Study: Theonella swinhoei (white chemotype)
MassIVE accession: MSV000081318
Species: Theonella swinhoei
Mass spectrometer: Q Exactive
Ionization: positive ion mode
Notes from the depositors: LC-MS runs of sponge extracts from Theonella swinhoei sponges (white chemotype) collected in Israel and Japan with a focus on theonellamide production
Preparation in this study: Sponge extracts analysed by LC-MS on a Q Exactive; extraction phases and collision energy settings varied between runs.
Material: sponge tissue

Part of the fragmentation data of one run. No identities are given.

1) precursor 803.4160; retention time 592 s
mass/charge  Abundance
=========================
70.066       8
79.962       3
105.108      3
127.098      7
256.139      4
377.993      3
406.212      7
434.240      4
530.273      7
803.416      100

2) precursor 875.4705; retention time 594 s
mass/charge  Abundance
=========================
70.066       6
72.090       5
151.993      6
463.292      7
529.368      6
585.831      6
875.471      100

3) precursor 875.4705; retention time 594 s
mass/charge  Abundance
=========================
70.066       9
127.098      7
345.192      8
437.374      7
504.926      6
612.277      8
633.038      7
633.775      8
875.478      100

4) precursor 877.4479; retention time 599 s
mass/charge  Abundance
=========================
70.066       16
86.097       7
105.883      6
109.882      5
211.143      6
517.210      6
574.654      7
604.692      7
860.446      9
877.451      100

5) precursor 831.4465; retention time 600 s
mass/charge  Abundance
=========================
70.066       10
204.848      5
232.846      5
397.808      5
430.458      6
434.240      28
530.271      10
548.286      8
817.422      6
831.444      100

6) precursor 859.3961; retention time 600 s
mass/charge  Abundance
=========================
834.882      49
841.389      74
841.888      76
842.388      56
843.380      80
843.878      46
850.395      100
850.895      90
851.392      66
859.393      52

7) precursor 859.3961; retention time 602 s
mass/charge  Abundance
=========================
834.378      47
834.877      42
841.383      53
841.889      65
842.385      50
843.371      53
850.391      81
850.895      100
851.390      62
859.396      55

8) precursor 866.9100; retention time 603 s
mass/charge  Abundance
=========================
801.399      100
802.401      53
833.428      59
834.421      34
847.443      37
850.393      36
850.896      32
851.395      30
857.401      46
857.904      36

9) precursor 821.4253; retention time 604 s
mass/charge  Abundance
=========================
127.098      14
229.155      4
434.240      7
530.272      6
696.700      4
803.414      100
804.417      58
805.405      20
806.404      5
821.425      66

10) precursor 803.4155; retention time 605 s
mass/charge  Abundance
=========================
70.066       4
127.098      8
434.239      4
435.241      2
503.257      4
548.280      3
726.417      100
727.421      38
789.402      3
803.414      58

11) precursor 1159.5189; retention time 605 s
mass/charge  Abundance
=========================
92.113       11
243.169      18
328.105      5
528.905      5
548.229      7
566.240      7
1127.492     92
1128.501     58
1129.482     21
1159.519     100

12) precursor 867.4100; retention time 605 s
mass/charge  Abundance
=========================
801.400      100
802.403      60
847.442      31
850.391      60
850.894      49
851.392      36
857.398      36
857.901      38
865.454      77
867.414      52

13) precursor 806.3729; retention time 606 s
mass/charge  Abundance
=========================
70.066       3
127.098      2
256.140      2
516.254      2
726.418      100
727.421      44
728.427      11
789.390      3
803.417      3
804.419      18

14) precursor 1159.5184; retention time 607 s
mass/charge  Abundance
=========================
141.087      3
243.170      12
646.148      4
705.306      5
832.379      5
1127.497     100
1128.498     70
1129.501     32
1130.503     7
1159.522     97

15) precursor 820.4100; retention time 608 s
mass/charge  Abundance
=========================
70.066       5
92.105       5
127.098      5
229.155      4
548.283      8
786.390      4
803.415      100
804.421      40
818.436      28
820.413      31

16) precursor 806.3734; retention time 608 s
mass/charge  Abundance
=========================
708.415      1
726.418      100
727.421      55
727.550      1
728.422      13
729.426      2
789.392      2
804.405      1

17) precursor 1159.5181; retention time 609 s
mass/charge  Abundance
=========================
92.105       9
243.170      13
566.243      5
832.372      5
1094.648     5
1127.496     100
1128.496     80
1129.499     47
1130.494     16
1159.517     95

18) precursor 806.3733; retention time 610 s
mass/charge  Abundance
=========================
211.144      2
282.181      1
570.209      1
708.417      1
726.418      100
727.421      65
727.552      2
728.423      20
729.423      3

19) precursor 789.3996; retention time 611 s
mass/charge  Abundance
=========================
70.066       8
96.034       5
420.224      24
789.401      100

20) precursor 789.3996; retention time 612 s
mass/charge  Abundance
=========================
80.067       3
120.115      4
127.098      5
249.203      4
256.140      5
420.225      14
465.247      6
789.400      100

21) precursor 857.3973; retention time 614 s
mass/charge  Abundance
=========================
834.381      34
841.387      100
841.889      59
848.399      69
848.897      58
849.396      61
849.891      33
850.390      72
850.894      44
857.397      47

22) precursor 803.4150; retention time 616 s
mass/charge  Abundance
=========================
70.066       5
86.097       2
127.098      5
434.237      9
503.257      2
530.271      5
548.285      2
726.418      100
786.393      2
803.416      66

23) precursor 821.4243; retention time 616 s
mass/charge  Abundance
=========================
127.098      7
229.154      5
434.238      6
726.417      6
787.393      5
803.415      100
804.416      40
805.415      15
806.412      5
821.421      80

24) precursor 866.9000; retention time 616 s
mass/charge  Abundance
=========================
801.400      53
802.404      29
832.450      39
833.452      25
848.420      19
848.896      17
849.396      17
857.398      24
857.901      21
864.476      100

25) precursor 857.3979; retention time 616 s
mass/charge  Abundance
=========================
834.884      48
841.386      91
841.889      100
842.386      81
848.399      77
848.896      59
849.393      53
850.394      88
850.891      79
851.392      73

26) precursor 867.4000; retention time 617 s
mass/charge  Abundance
=========================
801.400      70
802.401      46
833.454      33
847.448      24
849.397      27
857.399      34
857.902      41
864.475      33
865.481      100
867.405      25

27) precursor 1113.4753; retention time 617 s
mass/charge  Abundance
=========================
78.011       5
319.335      7
320.870      7
690.927      8
814.177      8
818.361      9
1023.257     8
1030.179     9
1030.732     9
1113.465     100

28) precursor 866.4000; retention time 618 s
mass/charge  Abundance
=========================
801.399      24
832.450      45
833.455      15
847.443      13
848.399      17
849.398      13
857.399      17
857.903      14
863.473      26
864.477      100

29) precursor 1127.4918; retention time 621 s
mass/charge  Abundance
=========================
152.050      5
254.752      6
424.983      7
514.896      7
1127.497     100

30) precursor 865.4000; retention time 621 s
mass/charge  Abundance
=========================
831.446      40
832.449      26
833.450      11
847.448      6
848.396      9
848.895      7
849.395      5
857.401      8
857.903      7
863.472      100

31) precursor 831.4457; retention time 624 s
mass/charge  Abundance
=========================
70.066       10
127.098      11
284.170      8
337.187      4
434.240      17
479.258      4
530.270      16
548.280      5
817.430      100
831.446      74

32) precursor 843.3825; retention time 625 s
mass/charge  Abundance
=========================
827.374      45
827.872      46
828.387      22
834.381      100
834.882      98
835.381      56
835.883      41
836.376      18
841.388      49
843.383      69

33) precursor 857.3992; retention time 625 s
mass/charge  Abundance
=========================
841.385      61
841.888      51
842.385      59
842.885      36
848.395      78
848.896      100
849.396      82
850.396      72
850.892      41
857.397      37

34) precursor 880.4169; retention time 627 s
mass/charge  Abundance
=========================
804.321      36
848.397      63
848.900      55
849.396      38
864.411      63
864.909      100
865.410      85
865.901      31
866.415      23
880.420      57

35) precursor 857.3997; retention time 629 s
mass/charge  Abundance
=========================
841.386      100
841.890      73
842.388      87
848.394      73
848.894      87
849.395      79
849.899      45
850.396      46
850.895      32
857.400      64

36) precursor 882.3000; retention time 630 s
mass/charge  Abundance
=========================
816.415      34
841.885      20
849.400      40
856.401      38
864.413      42
864.903      77
865.418      68
871.413      48
871.918      34
880.425      100

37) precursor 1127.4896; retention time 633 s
mass/charge  Abundance
=========================
137.972      3
150.194      4
151.137      3
162.919      5
203.191      3
566.236      7
753.955      4
849.402      4
959.811      4
1127.493     100

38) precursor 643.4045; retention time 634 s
mass/charge  Abundance
=========================
89.060       86
102.068      13
117.091      8
124.081      12
131.070      9
133.086      100
155.099      10
177.112      41
199.125      8
221.137      11

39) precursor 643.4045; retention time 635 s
mass/charge  Abundance
=========================
89.060       85
102.068      14
124.081      10
131.070      7
133.086      100
134.089      7
155.099      14
177.112      39
199.125      7
221.137      11

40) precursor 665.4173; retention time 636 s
mass/charge  Abundance
=========================
102.068      11
117.091      7
124.081      7
131.070      6
133.086      100
155.099      11
175.096      6
177.112      33
199.125      7
221.139      7

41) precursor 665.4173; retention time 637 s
mass/charge  Abundance
=========================
102.068      14
117.091      8
124.081      7
131.070      10
133.086      100
134.089      8
155.099      14
177.112      41
199.125      10
221.138      9

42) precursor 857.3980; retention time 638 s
mass/charge  Abundance
=========================
841.386      100
841.889      80
842.389      42
842.889      24
848.395      84
848.896      73
849.395      49
849.897      25
850.396      17
857.401      94

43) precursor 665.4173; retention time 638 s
mass/charge  Abundance
=========================
102.068      11
117.091      6
124.081      9
131.070      9
133.086      100
134.089      6
155.099      10
175.096      6
177.112      38
221.138      8

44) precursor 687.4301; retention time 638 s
mass/charge  Abundance
=========================
102.068      15
117.091      6
124.081      10
131.070      10
133.086      100
134.089      7
155.099      12
177.112      48
199.125      11
221.138      10

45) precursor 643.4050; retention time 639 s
mass/charge  Abundance
=========================
102.068      13
124.081      11
131.070      9
133.086      100
134.089      8
155.099      11
175.096      6
177.112      40
199.125      9
221.138      9

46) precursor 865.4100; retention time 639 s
mass/charge  Abundance
=========================
735.389      33
831.450      20
845.462      20
847.448      20
848.395      79
848.896      58
849.397      46
849.896      19
857.400      17
863.473      100

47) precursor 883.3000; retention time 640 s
mass/charge  Abundance
=========================
225.091      6
804.330      100
805.330      49
849.396      16
864.905      19
865.418      39
865.916      5
866.429      9
867.431      6
881.419      30

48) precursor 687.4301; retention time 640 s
mass/charge  Abundance
=========================
102.068      11
117.091      7
124.081      10
131.070      9
133.086      100
134.089      7
155.099      9
177.112      41
199.125      7
221.138      9

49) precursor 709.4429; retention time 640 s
mass/charge  Abundance
=========================
102.068      11
117.092      7
124.081      7
131.070      11
133.086      100
155.099      10
175.096      6
177.112      40
199.126      6
221.138      12

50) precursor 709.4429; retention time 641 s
mass/charge  Abundance
=========================
102.068      9
124.081      9
131.070      9
133.086      100
134.089      6
155.099      8
175.096      7
177.112      38
199.125      9
221.138      11

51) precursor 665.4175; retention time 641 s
mass/charge  Abundance
=========================
102.068      12
124.081      10
131.070      7
133.086      100
134.089      8
146.094      6
155.099      11
177.112      38
199.125      9
221.138      9

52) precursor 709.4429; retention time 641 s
mass/charge  Abundance
=========================
102.068      13
117.091      6
124.081      9
131.070      7
133.086      100
134.089      6
155.099      11
177.112      42
199.125      7
221.138      9

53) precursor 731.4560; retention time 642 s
mass/charge  Abundance
=========================
102.068      13
117.091      6
124.081      11
131.070      10
133.086      100
134.090      7
155.099      9
175.096      7
177.112      48
221.138      10

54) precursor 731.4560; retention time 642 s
mass/charge  Abundance
=========================
102.068      11
117.091      6
124.081      9
131.070      8
133.086      100
134.089      6
155.099      11
177.112      35
199.124      8
221.138      10

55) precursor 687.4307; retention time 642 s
mass/charge  Abundance
=========================
102.068      11
117.091      6
124.081      11
131.070      8
133.086      100
134.089      7
155.099      10
177.112      35
199.125      7
221.138      8

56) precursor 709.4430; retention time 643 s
mass/charge  Abundance
=========================
102.068      11
124.081      9
131.070      7
133.086      100
134.089      7
146.094      6
155.099      9
177.112      37
199.125      7
221.138      10

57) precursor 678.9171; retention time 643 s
mass/charge  Abundance
=========================
110.145      6
112.081      5
131.071      6
133.086      100
177.112      36
221.138      8
252.150      6
339.124      7
359.363      6
424.289      6

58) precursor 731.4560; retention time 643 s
mass/charge  Abundance
=========================
102.068      11
117.091      7
124.081      10
131.070      6
133.086      100
134.089      6
146.094      6
155.099      12
177.112      42
221.138      10

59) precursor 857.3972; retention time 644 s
mass/charge  Abundance
=========================
841.385      44
841.891      46
842.386      36
842.888      15
848.394      100
848.896      83
849.397      72
849.891      36
850.395      29
857.399      54

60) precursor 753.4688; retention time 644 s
mass/charge  Abundance
=========================
113.060      5
117.091      8
124.081      8
131.070      8
133.086      100
134.089      6
155.099      9
177.112      39
199.125      7
221.138      12

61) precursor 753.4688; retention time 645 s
mass/charge  Abundance
=========================
117.091      7
124.081      9
131.070      9
133.086      100
134.089      7
155.099      11
175.096      6
177.112      40
199.125      7
221.138      8

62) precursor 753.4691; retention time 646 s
mass/charge  Abundance
=========================
117.091      7
124.081      8
131.070      9
133.086      100
134.089      7
155.099      11
175.096      6
177.112      40
199.125      7
221.138      11

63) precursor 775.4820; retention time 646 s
mass/charge  Abundance
=========================
117.091      6
124.081      8
131.070      9
133.086      100
146.094      7
155.099      12
175.097      7
177.112      50
199.125      7
221.138      10

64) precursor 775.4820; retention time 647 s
mass/charge  Abundance
=========================
117.091      7
124.081      8
131.070      8
133.086      100
134.089      7
155.099      10
175.096      6
177.112      48
199.125      11
221.138      13

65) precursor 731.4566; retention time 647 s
mass/charge  Abundance
=========================
102.068      10
117.091      7
124.081      10
131.070      7
133.086      100
134.089      7
155.099      12
177.112      38
199.125      8
221.138      10

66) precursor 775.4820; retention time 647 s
mass/charge  Abundance
=========================
117.091      7
124.081      9
131.070      7
133.086      100
146.094      6
155.099      9
175.097      6
177.112      43
199.125      7
221.138      11

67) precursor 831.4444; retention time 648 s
mass/charge  Abundance
=========================
70.066       10
127.097      13
434.240      19
435.240      7
479.262      6
503.262      9
530.271      14
548.283      11
817.429      24
831.446      100

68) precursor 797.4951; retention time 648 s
mass/charge  Abundance
=========================
117.091      6
124.081      9
131.070      8
133.086      100
134.089      7
155.099      12
175.096      7
177.112      48
199.125      7
221.138      11

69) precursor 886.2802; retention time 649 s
mass/charge  Abundance
=========================
89.060       2
92.113       3
120.081      3
282.179      2
804.181      3
804.327      59
805.332      31
806.327      100
807.331      46
808.332      9

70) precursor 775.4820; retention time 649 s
mass/charge  Abundance
=========================
124.081      9
131.070      8
133.086      100
134.089      6
146.094      6
155.099      10
175.096      8
177.112      45
199.125      9
221.138      13

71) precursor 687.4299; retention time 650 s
mass/charge  Abundance
=========================
102.068      14
117.091      9
124.081      13
131.070      9
133.086      100
134.089      5
155.099      15
177.112      43
199.126      5
221.138      12

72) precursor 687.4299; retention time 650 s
mass/charge  Abundance
=========================
102.068      12
124.080      4
131.070      4
133.086      100
146.094      5
155.099      5
168.107      3
177.112      42
199.125      5
221.136      9

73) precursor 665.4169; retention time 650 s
mass/charge  Abundance
=========================
102.068      6
124.080      16
131.070      8
133.086      100
146.094      5
155.099      6
177.112      37
199.125      8
221.137      5
663.307      44

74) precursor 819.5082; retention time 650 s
mass/charge  Abundance
=========================
124.081      2
133.086      16
177.112      6
434.240      4
503.260      2
530.272      3
548.283      3
772.407      2
800.407      4
817.431      100

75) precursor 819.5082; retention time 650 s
mass/charge  Abundance
=========================
133.086      26
155.099      3
177.112      11
221.138      3
434.240      6
530.274      3
548.283      3
800.409      3
801.410      3
817.430      100

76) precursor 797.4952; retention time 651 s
mass/charge  Abundance
=========================
117.091      6
124.081      9
131.070      9
133.086      100
134.089      6
155.099      10
175.096      8
177.112      44
199.125      7
221.138      13

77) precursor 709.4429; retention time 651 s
mass/charge  Abundance
=========================
102.068      10
124.081      10
131.071      12
133.086      100
134.089      8
177.112      48
199.126      9
221.138      10
302.112      18
415.196      10

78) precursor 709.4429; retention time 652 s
mass/charge  Abundance
=========================
102.068      16
131.070      6
133.086      100
134.089      11
155.099      7
164.103      5
177.112      43
199.125      5
221.138      11
302.113      20

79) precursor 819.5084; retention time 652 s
mass/charge  Abundance
=========================
117.091      7
124.081      8
131.070      9
133.086      100
134.089      7
155.099      10
175.097      7
177.112      43
199.126      7
221.138      12

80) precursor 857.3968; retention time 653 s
mass/charge  Abundance
=========================
697.806      3
841.391      15
841.885      10
848.394      100
848.896      98
849.396      79
849.894      31
850.394      15
855.405      13
857.398      29

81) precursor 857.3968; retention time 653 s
mass/charge  Abundance
=========================
841.385      14
841.886      11
842.388      8
848.395      83
848.896      100
849.396      50
849.894      31
850.401      13
855.400      8
857.400      27

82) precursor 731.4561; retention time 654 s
mass/charge  Abundance
=========================
102.068      8
117.091      6
124.081      4
131.070      4
133.086      100
134.090      8
146.093      3
155.099      15
177.112      31
221.138      5

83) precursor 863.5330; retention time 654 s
mass/charge  Abundance
=========================
133.086      100
177.112      47
819.446      85
820.448      46
831.447      35
832.449      19
845.462      40
846.467      28
848.393      18
855.401      16

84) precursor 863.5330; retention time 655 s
mass/charge  Abundance
=========================
133.086      100
177.112      40
736.374      17
819.447      74
820.449      40
831.447      35
832.446      15
845.464      46
846.468      20
848.395      20

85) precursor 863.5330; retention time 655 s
mass/charge  Abundance
=========================
133.086      100
177.112      42
819.446      53
820.448      30
831.448      28
845.462      39
846.464      23
848.396      23
848.898      20
855.906      17

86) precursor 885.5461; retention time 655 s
mass/charge  Abundance
=========================
131.070      9
133.086      100
134.089      9
155.099      9
175.096      9
177.112      43
221.138      12
804.330      18
806.329      23
807.328      11

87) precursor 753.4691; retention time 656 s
mass/charge  Abundance
=========================
117.092      5
124.081      4
131.070      6
133.086      100
134.089      3
155.099      11
177.112      45
221.138      13
403.970      3
485.059      4

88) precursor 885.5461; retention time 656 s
mass/charge  Abundance
=========================
124.081      9
131.070      8
133.086      100
134.089      6
155.099      8
175.097      8
177.112      49
221.138      13
804.331      9
806.326      19

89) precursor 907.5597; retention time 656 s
mass/charge  Abundance
=========================
131.070      13
133.086      100
134.089      5
146.094      10
155.099      8
175.097      10
177.112      45
199.126      9
221.138      11
853.431      12

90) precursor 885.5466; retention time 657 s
mass/charge  Abundance
=========================
124.081      9
131.070      10
133.086      100
155.099      10
175.096      8
177.112      48
199.126      7
221.138      13
806.334      12
807.336      8

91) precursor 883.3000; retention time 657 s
mass/charge  Abundance
=========================
133.086      100
177.112      50
209.096      19
212.007      16
214.005      19
221.138      14
225.090      14
710.731      14
804.332      19
865.429      21

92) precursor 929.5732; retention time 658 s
mass/charge  Abundance
=========================
131.070      6
133.086      100
175.097      6
177.112      45
199.124      6
221.137      8
835.391      15
849.400      54
850.403      26
851.394      8

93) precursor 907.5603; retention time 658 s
mass/charge  Abundance
=========================
131.070      5
133.086      100
134.089      4
155.099      12
177.112      43
199.125      7
221.138      14
815.419      7
853.432      13
854.439      6

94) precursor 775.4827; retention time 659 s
mass/charge  Abundance
=========================
131.070      6
133.086      100
155.099      7
177.112      51
221.140      8
228.062      6
522.299      8
674.831      8
715.714      7
775.482      14

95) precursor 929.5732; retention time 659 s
mass/charge  Abundance
=========================
133.086      100
146.093      5
175.096      6
177.112      43
221.139      15
835.377      7
849.403      65
850.415      28
851.404      16
858.219      5

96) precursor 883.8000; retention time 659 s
mass/charge  Abundance
=========================
133.086      100
177.112      40
209.096      32
212.007      27
214.004      25
225.091      24
611.703      16
701.730      18
865.430      28
866.431      19

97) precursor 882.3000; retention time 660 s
mass/charge  Abundance
=========================
209.096      100
212.007      83
214.005      85
225.090      95
626.200      54
702.228      43
709.732      52
710.236      46
710.739      43
865.435      66

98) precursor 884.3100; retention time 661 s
mass/charge  Abundance
=========================
133.086      100
177.112      29
181.101      14
209.096      49
212.007      13
214.005      42
225.091      52
242.117      14
612.202      23
699.730      22

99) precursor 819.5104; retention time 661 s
mass/charge  Abundance
=========================
133.086      21
177.112      8
181.145      2
221.137      2
348.708      2
448.256      3
801.420      3
817.432      100

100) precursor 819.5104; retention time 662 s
mass/charge  Abundance
=========================
120.081      2
133.086      29
177.112      17
187.948      3
308.832      5
336.267      4
772.408      6
817.431      100

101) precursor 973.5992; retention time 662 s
mass/charge  Abundance
=========================
177.112      69
209.096      17
218.956      13
219.128      17
221.891      16
226.124      14
280.913      15
866.712      18
943.341      100

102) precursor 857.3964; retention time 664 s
mass/charge  Abundance
=========================
209.096      21
779.379      5
812.414      7
841.897      5
848.397      77
848.895      100
849.394      53
849.897      33
855.404      60
857.393      26

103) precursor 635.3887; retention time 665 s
mass/charge  Abundance
=========================
89.060       86
92.105       7
102.068      5
117.091      10
124.081      12
133.086      100
177.112      37
205.107      15
221.137      13
311.257      19

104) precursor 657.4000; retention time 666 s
mass/charge  Abundance
=========================
102.068      14
117.091      10
124.081      13
131.071      5
133.086      100
155.099      13
177.112      43
205.107      11
221.137      9
230.095      12

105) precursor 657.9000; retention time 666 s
mass/charge  Abundance
=========================
102.068      12
117.091      6
124.081      7
133.086      100
175.096      5
177.112      45
205.107      7
221.138      5
230.094      6
369.185      7

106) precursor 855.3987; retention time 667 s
mass/charge  Abundance
=========================
209.096      6
256.176      2
284.172      3
691.304      2
846.891      8
847.894      3
848.393      27
848.897      11
853.426      19
855.403      100

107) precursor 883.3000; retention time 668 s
mass/charge  Abundance
=========================
133.086      8
166.077      10
181.101      27
184.112      22
209.096      100
210.099      13
212.007      9
225.090      11
865.416      11
881.441      10

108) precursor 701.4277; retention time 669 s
mass/charge  Abundance
=========================
102.068      18
131.070      8
133.086      100
177.112      42
205.107      9
211.143      20
324.228      46
409.317      11
423.296      19
437.310      27

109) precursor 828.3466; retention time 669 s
mass/charge  Abundance
=========================
120.081      10
165.070      8
166.077      12
181.101      29
184.112      7
195.080      9
209.096      100
210.099      15
212.107      32
226.122      16

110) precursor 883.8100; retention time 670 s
mass/charge  Abundance
=========================
169.101      21
181.101      24
197.096      26
209.096      100
210.100      17
214.005      17
224.107      48
225.090      27
226.122      16
242.117      43

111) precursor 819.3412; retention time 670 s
mass/charge  Abundance
=========================
120.081      10
165.070      6
166.078      13
181.101      31
182.104      6
194.073      7
209.096      100
210.099      15
226.123      16
817.439      9

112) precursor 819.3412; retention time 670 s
mass/charge  Abundance
=========================
120.081      8
165.070      6
166.078      12
181.101      30
182.104      4
194.072      6
209.096      100
210.099      20
226.122      15
817.434      5

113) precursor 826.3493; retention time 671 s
mass/charge  Abundance
=========================
120.081      6
165.070      7
166.078      12
181.101      31
182.105      5
191.086      3
194.073      6
209.096      100
210.099      14
226.122      17

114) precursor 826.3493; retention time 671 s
mass/charge  Abundance
=========================
120.081      6
165.070      7
166.078      13
181.101      30
182.105      4
191.085      4
194.073      7
209.096      100
210.099      14
226.122      16

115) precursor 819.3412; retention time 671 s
mass/charge  Abundance
=========================
120.081      8
165.069      6
166.077      14
181.101      29
182.104      5
194.073      4
209.096      100
210.099      16
219.092      4
226.122      13

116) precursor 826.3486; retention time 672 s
mass/charge  Abundance
=========================
120.081      6
165.070      7
166.078      14
181.101      32
182.104      5
191.085      4
194.073      7
209.096      100
210.099      16
226.122      14

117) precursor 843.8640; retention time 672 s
mass/charge  Abundance
=========================
120.081      5
165.070      5
166.077      10
181.101      27
182.104      4
191.085      3
194.072      6
209.096      100
210.099      17
226.122      17

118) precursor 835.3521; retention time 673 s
mass/charge  Abundance
=========================
120.081      6
165.070      6
166.077      13
181.101      31
182.104      5
194.072      6
209.096      100
210.099      19
226.122      17
833.450      8
